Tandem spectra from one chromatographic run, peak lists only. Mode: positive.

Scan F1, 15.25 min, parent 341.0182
(95.125,56)
(123.046,124)
(137.072,89)
(189.213,46)
(191.222,48)
(193.195,47)
(209.119,180)
(211.200,46)
(227.201,42)
(253.313,59)
(261.093,35)
(277.303,33)
(281.125,166)
(283.042,82)
(284.294,35)
(285.278,41)
(295.259,44)
(299.140,98)
(305.328,80)
(322.252,55)
(323.178,480)
(324.139,57)
(324.999,999)
(325.992,534)
(326.895,139)

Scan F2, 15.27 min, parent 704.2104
(149.045,58)
(207.033,51)
(223.064,307)
(225.044,109)
(267.000,142)
(281.052,325)
(285.010,240)
(297.084,28)
(299.062,167)
(341.018,265)
(355.071,999)
(359.030,161)
(371.102,61)
(429.091,65)

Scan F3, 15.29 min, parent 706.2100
(97.934,39)
(105.906,40)
(149.046,134)
(207.032,88)
(223.064,548)
(224.064,101)
(225.057,202)
(226.044,54)
(227.041,56)
(267.000,264)
(268.997,159)
(275.934,43)
(281.051,341)
(282.054,142)
(283.049,277)
(285.010,380)
(286.010,113)
(287.009,193)
(299.063,251)
(300.061,83)
(301.060,165)
(341.019,257)
(342.018,122)
(343.016,313)
(355.071,943)
(356.072,499)
(357.069,999)
(359.030,133)
(360.033,55)
(361.027,159)
(362.756,41)
(387.091,223)
(431.089,77)
(447.817,32)

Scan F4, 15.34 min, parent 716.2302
(133.938,24)
(147.067,29)
(149.045,109)
(167.030,23)
(207.031,30)
(221.085,42)
(223.064,119)
(225.044,64)
(237.080,670)
(267.000,158)
(281.052,267)
(285.011,229)
(298.288,22)
(299.062,139)
(308.177,23)
(320.250,24)
(341.018,475)
(355.071,999)
(359.029,336)
(371.103,48)
(410.048,28)
(429.090,151)
(604.641,26)
(656.936,26)

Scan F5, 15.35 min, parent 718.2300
(184.079,524)
(185.216,37)
(223.039,32)
(281.071,41)
(283.327,26)
(299.078,30)
(355.076,37)
(356.106,49)
(357.064,125)
(371.121,87)
(372.049,57)
(373.160,113)
(429.027,182)
(430.035,157)
(431.048,362)
(445.168,101)
(446.174,91)
(447.093,225)
(521.180,45)
(637.372,27)
(652.523,28)
(653.181,104)
(659.654,20)
(660.416,31)
(666.739,23)
(667.602,43)
(669.065,999)
(681.293,20)
(683.168,481)
(683.826,22)
(699.548,82)
(700.521,130)
(701.593,30)

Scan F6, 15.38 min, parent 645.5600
(205.035,39)
(324.071,138)
(325.074,186)
(326.068,999)
(327.071,34)
(645.562,24)

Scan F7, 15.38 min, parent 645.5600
(324.156,174)
(325.256,284)
(326.071,999)
(327.015,33)

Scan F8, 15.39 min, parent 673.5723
(206.037,65)
(233.048,207)
(297.060,37)
(314.063,21)
(339.058,155)
(354.081,999)
(355.084,56)
(673.573,25)

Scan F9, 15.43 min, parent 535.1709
(123.068,23)
(233.048,23)
(239.029,22)
(251.042,21)
(324.214,30)
(327.259,28)
(349.077,32)
(385.282,21)
(403.210,20)
(415.003,49)
(419.384,27)
(441.120,23)
(447.292,25)
(469.444,32)
(475.152,48)
(475.924,27)
(477.276,47)
(489.499,39)
(491.102,22)
(499.130,47)
(501.353,21)
(502.675,44)
(507.325,28)
(517.122,999)
(518.150,233)

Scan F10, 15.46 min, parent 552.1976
(203.221,42)
(221.187,33)
(268.200,38)
(296.201,68)
(297.298,65)
(324.139,86)
(344.307,29)
(345.001,30)
(371.158,43)
(391.420,48)
(408.299,42)
(420.173,42)
(432.937,36)
(455.344,46)
(460.959,44)
(463.982,41)
(467.057,165)
(469.442,48)
(470.442,264)
(489.346,66)
(491.657,40)
(492.420,88)
(493.411,47)
(494.191,100)
(495.159,219)
(496.220,653)
(503.085,83)
(509.283,41)
(517.174,92)
(520.786,38)
(522.153,46)
(532.208,43)
(533.626,97)
(534.469,195)
(535.325,999)
(541.515,50)

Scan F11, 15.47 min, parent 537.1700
(152.101,37)
(193.100,41)
(213.166,51)
(238.296,29)
(263.094,45)
(281.082,31)
(288.358,29)
(293.210,26)
(311.210,45)
(318.665,29)
(351.152,60)
(363.122,45)
(367.233,28)
(381.209,69)
(395.323,42)
(405.081,100)
(409.347,60)
(433.337,39)
(435.406,41)
(452.068,89)
(455.340,51)
(476.551,89)
(477.338,145)
(478.269,42)
(479.247,130)
(483.388,53)
(484.337,26)
(493.778,38)
(495.309,27)
(500.336,43)
(502.314,28)
(504.142,42)
(506.707,52)
(519.166,999)
(520.151,306)
(528.208,42)

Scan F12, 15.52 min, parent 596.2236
(223.064,51)
(225.044,20)
(237.080,999)
(251.096,146)
(281.052,24)
(311.099,105)

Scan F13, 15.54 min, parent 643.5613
(203.038,47)
(324.071,999)
(325.074,765)
(326.068,378)

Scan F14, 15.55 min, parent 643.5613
(324.063,985)
(325.073,999)
(326.044,512)
(327.000,20)

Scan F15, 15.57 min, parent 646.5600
(324.050,31)
(325.153,84)
(326.067,993)
(327.032,999)
(328.031,40)
(629.571,24)
(646.556,102)

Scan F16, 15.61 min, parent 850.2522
(99.934,24)
(106.982,23)
(147.067,48)
(149.045,127)
(207.033,47)
(221.085,69)
(223.064,128)
(225.044,78)
(230.775,24)
(262.891,25)
(267.000,170)
(281.052,387)
(282.109,26)
(285.010,310)
(299.062,176)
(341.019,364)
(344.987,32)
(355.071,999)
(359.029,265)
(371.104,35)
(403.383,22)
(415.041,57)
(429.090,82)
(466.755,24)
(483.317,25)
(526.982,23)
(552.470,24)
(589.590,26)
(595.679,22)
(695.481,27)
(778.803,24)
(791.651,25)
(799.830,24)
(808.747,23)
(810.830,24)
(813.799,25)

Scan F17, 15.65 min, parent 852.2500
(281.082,49)
(282.984,22)
(355.085,190)
(356.011,104)
(357.081,169)
(371.146,105)
(372.113,42)
(373.087,71)
(429.137,37)
(430.225,47)
(431.065,44)
(445.064,62)
(446.140,54)
(447.168,95)
(503.100,38)
(504.068,34)
(505.110,95)
(521.116,51)
(576.961,28)
(578.308,22)
(579.082,79)
(801.288,20)
(815.747,82)
(817.087,999)
(817.749,24)

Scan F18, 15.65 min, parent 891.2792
(182.877,189)
(208.927,122)
(282.203,138)
(424.395,177)
(446.346,154)
(504.251,267)
(533.107,165)
(541.399,338)
(544.455,194)
(564.453,221)
(580.823,121)
(581.673,141)
(589.385,312)
(591.410,220)
(631.661,157)
(646.847,393)
(655.403,174)
(659.487,184)
(697.772,132)
(719.198,157)
(746.537,165)
(751.688,256)
(788.476,168)
(793.211,122)
(805.562,999)
(806.516,140)
(809.412,317)
(817.575,161)
(831.359,176)
(833.022,498)
(847.216,353)
(853.529,453)
(870.661,569)
(872.778,641)
(873.523,130)
(875.005,277)

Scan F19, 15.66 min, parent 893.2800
(283.228,103)
(342.926,110)
(417.335,54)
(421.300,72)
(437.414,141)
(449.339,56)
(503.341,95)
(541.036,128)
(551.415,42)
(555.444,144)
(557.066,201)
(599.349,123)
(603.440,47)
(607.473,999)
(628.631,101)
(631.405,71)
(633.571,59)
(649.443,102)
(651.456,51)
(672.567,49)
(679.435,73)
(730.655,58)
(773.849,52)
(807.536,59)
(808.349,109)
(830.328,44)
(833.142,96)
(837.660,56)
(875.780,137)

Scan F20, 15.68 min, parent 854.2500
(281.029,30)
(281.980,28)
(283.072,26)
(298.983,29)
(301.131,32)
(343.069,46)
(355.056,93)
(356.091,87)
(357.014,208)
(358.030,72)
(359.089,58)
(371.223,65)
(372.196,60)
(373.136,54)
(374.317,24)
(375.097,29)
(430.276,30)
(431.085,77)
(432.015,21)
(433.076,32)
(446.073,42)
(447.153,87)
(448.179,49)
(449.213,41)
(504.085,39)
(505.213,52)
(506.242,34)
(507.211,33)
(521.009,35)
(579.136,24)
(581.113,69)
(595.083,40)
(803.148,26)
(817.264,55)
(818.338,223)
(819.163,999)

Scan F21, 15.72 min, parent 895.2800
(388.261,133)
(449.088,251)
(451.116,385)
(457.321,99)
(499.334,212)
(506.995,173)
(509.294,100)
(522.185,232)
(525.133,78)
(531.274,267)
(541.172,390)
(542.400,79)
(552.411,92)
(585.073,89)
(607.409,474)
(608.495,999)
(632.178,286)
(635.788,314)
(656.582,207)
(697.735,139)
(702.698,122)
(725.247,122)
(754.513,173)
(767.329,122)
(785.408,143)
(788.181,98)
(808.387,216)
(810.546,417)
(825.744,211)
(826.791,317)
(837.877,122)
(839.571,90)
(850.916,404)
(856.782,310)
(868.041,433)
(877.853,337)

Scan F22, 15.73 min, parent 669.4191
(209.195,80)
(217.164,49)
(267.242,80)
(335.107,133)
(349.176,60)
(359.031,53)
(367.174,50)
(388.773,72)
(397.936,62)
(409.282,102)
(423.071,137)
(439.318,89)
(457.419,62)
(469.431,56)
(481.385,169)
(495.766,79)
(507.483,95)
(512.744,176)
(538.107,97)
(539.589,50)
(545.478,52)
(548.343,78)
(551.497,157)
(555.468,78)
(579.246,164)
(581.244,81)
(609.128,306)
(611.436,999)
(613.389,116)
(617.062,74)
(625.453,83)
(627.361,101)
(651.578,287)
(653.066,129)
(656.704,56)
(661.107,80)

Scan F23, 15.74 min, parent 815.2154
(293.302,148)
(336.087,266)
(355.076,248)
(388.047,695)
(506.429,100)
(566.491,125)
(577.166,99)
(622.033,141)
(655.371,115)
(682.248,270)
(685.506,289)
(691.709,191)
(695.145,253)
(696.217,427)
(697.534,686)
(699.679,122)
(717.511,110)
(723.447,109)
(729.661,190)
(730.543,100)
(733.972,106)
(737.271,135)
(738.259,999)
(753.005,100)
(754.565,418)
(755.448,558)
(756.907,592)
(757.703,130)
(771.306,152)
(779.494,261)
(781.336,98)
(783.492,140)
(796.740,326)
(797.767,153)
(798.513,102)
(807.007,151)

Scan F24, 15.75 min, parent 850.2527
(149.045,110)
(150.015,45)
(183.230,42)
(206.976,51)
(221.083,69)
(223.065,124)
(225.041,69)
(225.834,50)
(266.999,146)
(281.051,216)
(285.011,251)
(299.063,183)
(341.017,295)
(355.070,999)
(359.029,204)
(369.928,57)
(387.096,64)
(429.089,76)
(442.113,47)
(475.051,51)
(494.663,53)
(621.317,45)
(720.959,53)

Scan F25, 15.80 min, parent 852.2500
(281.011,48)
(283.133,23)
(355.009,149)
(356.107,101)
(357.122,123)
(371.131,58)
(372.081,35)
(373.113,71)
(429.172,30)
(430.989,37)
(445.181,40)
(447.176,58)
(503.027,33)
(505.041,83)
(520.064,27)
(521.190,56)
(577.206,30)
(578.193,34)
(579.254,67)
(595.142,24)
(815.152,22)
(817.042,999)

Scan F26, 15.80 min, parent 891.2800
(303.166,168)
(383.205,115)
(413.909,122)
(447.054,117)
(469.079,327)
(495.365,364)
(533.424,300)
(549.263,169)
(592.393,569)
(607.424,112)
(617.710,223)
(625.673,363)
(633.371,264)
(662.604,197)
(671.320,258)
(689.492,646)
(697.741,334)
(700.371,113)
(703.501,190)
(765.504,157)
(773.592,261)
(784.268,242)
(788.428,556)
(792.653,345)
(793.763,369)
(799.570,119)
(816.524,194)
(825.288,118)
(828.789,340)
(831.371,382)
(832.571,214)
(833.500,139)
(848.097,191)
(855.554,446)
(856.430,999)
(860.062,633)

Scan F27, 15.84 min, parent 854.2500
(283.108,51)
(298.870,47)
(343.052,43)
(355.024,121)
(356.087,170)
(357.083,221)
(358.155,72)
(359.145,38)
(371.201,54)
(372.156,63)
(373.161,71)
(374.002,35)
(374.957,49)
(430.139,29)
(431.223,76)
(432.105,37)
(433.095,31)
(445.133,28)
(446.088,51)
(447.245,124)
(448.164,46)
(449.066,58)
(505.182,37)
(506.223,38)
(507.198,50)
(522.197,37)
(578.263,32)
(579.238,49)
(580.211,49)
(581.135,39)
(595.171,29)
(803.341,28)
(817.123,59)
(818.701,558)
(819.316,999)
(837.651,40)

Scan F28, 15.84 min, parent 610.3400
(205.034,52)
(324.071,262)
(325.074,317)
(326.068,999)

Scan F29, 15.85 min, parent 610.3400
(324.123,238)
(325.123,286)
(326.069,999)

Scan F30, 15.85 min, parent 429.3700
(149.088,37)
(163.115,191)
(165.098,999)
(175.145,77)
(177.163,32)
(179.208,30)
(189.130,34)
(191.081,58)
(201.155,41)
(205.097,205)
(207.140,22)
(215.081,28)
(219.134,80)
(233.125,34)
(247.275,24)
(261.236,32)
(275.329,31)
(289.203,32)
(303.263,37)
(317.271,48)
(331.274,29)
(341.044,225)
(342.007,27)
(345.270,30)
(359.170,53)
(373.272,32)
(385.353,26)
(401.332,200)
(411.357,260)

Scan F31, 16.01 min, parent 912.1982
(343.115,83)
(517.706,38)
(549.037,40)
(567.355,112)
(579.101,35)
(651.673,75)
(652.606,65)
(669.813,39)
(714.098,39)
(726.577,102)
(771.103,52)
(776.654,43)
(787.216,334)
(792.790,37)
(795.708,46)
(808.398,55)
(822.782,48)
(826.785,296)
(827.739,194)
(829.557,35)
(845.190,62)
(849.514,70)
(852.601,228)
(853.642,330)
(854.614,231)
(861.209,61)
(865.725,35)
(867.910,52)
(875.738,109)
(877.019,999)
(877.846,53)
(880.743,46)
(893.538,42)
(894.439,116)
(895.649,38)
(903.969,38)

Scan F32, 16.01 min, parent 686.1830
(149.045,28)
(207.033,94)
(209.012,21)
(223.064,607)
(225.043,228)
(267.000,133)
(281.052,663)
(285.010,209)
(297.083,56)
(299.062,383)
(341.019,171)
(355.071,999)
(359.029,101)
(371.102,33)
(429.090,152)

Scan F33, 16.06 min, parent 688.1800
(207.032,89)
(223.064,811)
(224.065,170)
(225.056,270)
(226.043,49)
(227.040,82)
(267.000,112)
(268.001,36)
(268.998,45)
(281.052,639)
(282.053,247)
(283.049,386)
(285.010,170)
(286.011,86)
(287.007,112)
(297.084,66)
(299.062,349)
(300.063,121)
(301.059,220)
(341.017,105)
(342.020,42)
(343.017,110)
(355.070,891)
(356.071,457)
(357.068,999)
(359.031,80)
(360.031,32)
(361.026,79)
(373.099,41)
(399.666,22)
(429.088,81)
(430.090,66)
(431.088,256)
(506.806,25)
(552.993,22)
(655.828,26)

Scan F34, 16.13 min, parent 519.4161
(221.098,78)
(223.119,111)
(251.129,68)
(280.965,264)
(293.127,104)
(313.054,120)
(325.210,56)
(331.291,70)
(346.292,84)
(357.199,95)
(375.234,79)
(395.135,74)
(399.294,66)
(415.124,63)
(416.985,91)
(421.829,101)
(431.196,225)
(433.814,218)
(434.994,127)
(443.139,56)
(457.393,148)
(459.006,274)
(460.047,88)
(461.049,303)
(462.018,83)
(463.190,82)
(473.374,113)
(474.970,58)
(482.981,58)
(483.774,83)
(484.491,64)
(487.549,77)
(501.272,999)
(502.187,268)
(503.185,536)
(504.265,84)

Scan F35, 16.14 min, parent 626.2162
(116.116,29)
(129.915,35)
(133.096,34)
(144.155,37)
(190.999,37)
(207.032,62)
(223.064,350)
(225.042,75)
(237.077,43)
(266.998,163)
(281.051,324)
(284.249,45)
(285.011,235)
(289.120,36)
(299.063,169)
(341.019,181)
(355.070,999)
(359.030,116)
(371.099,38)
(378.223,46)
(429.092,49)
(584.979,32)

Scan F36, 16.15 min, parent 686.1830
(149.045,29)
(207.033,79)
(223.064,619)
(225.043,165)
(266.999,97)
(281.052,611)
(285.010,173)
(297.084,52)
(299.062,346)
(341.019,146)
(355.071,999)
(359.030,94)
(371.102,32)
(429.089,186)

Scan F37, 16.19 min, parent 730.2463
(147.066,29)
(149.045,118)
(184.074,76)
(207.032,41)
(221.085,65)
(223.064,141)
(225.043,98)
(251.096,64)
(267.000,145)
(281.052,233)
(285.010,184)
(299.063,149)
(341.019,523)
(355.071,999)
(359.029,311)
(371.103,50)
(400.986,20)
(415.038,25)
(429.090,197)

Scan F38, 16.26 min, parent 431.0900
(147.066,103)
(149.045,309)
(150.044,45)
(151.042,105)
(167.056,27)
(225.043,36)
(227.040,28)
(325.985,24)
(326.986,74)
(341.019,199)
(342.019,253)
(343.017,999)
(344.995,22)
(359.030,126)
(360.030,139)
(361.027,645)
(431.087,98)

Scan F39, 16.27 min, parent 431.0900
(340.986,171)
(342.038,198)
(342.990,999)
(359.962,23)
(360.971,136)

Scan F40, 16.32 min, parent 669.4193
(147.101,27)
(222.158,23)
(312.272,52)
(339.094,44)
(349.139,22)
(407.194,32)
(423.199,43)
(469.351,31)
(481.202,36)
(510.519,51)
(539.383,21)
(557.506,36)
(563.153,40)
(571.321,77)
(579.117,38)
(609.348,69)
(611.429,999)
(612.255,26)
(615.026,21)
(625.252,52)
(638.332,53)
(639.453,46)
(650.531,26)
(651.205,41)
(652.262,45)
(657.769,77)

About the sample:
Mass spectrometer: LTQ Velos ETD
This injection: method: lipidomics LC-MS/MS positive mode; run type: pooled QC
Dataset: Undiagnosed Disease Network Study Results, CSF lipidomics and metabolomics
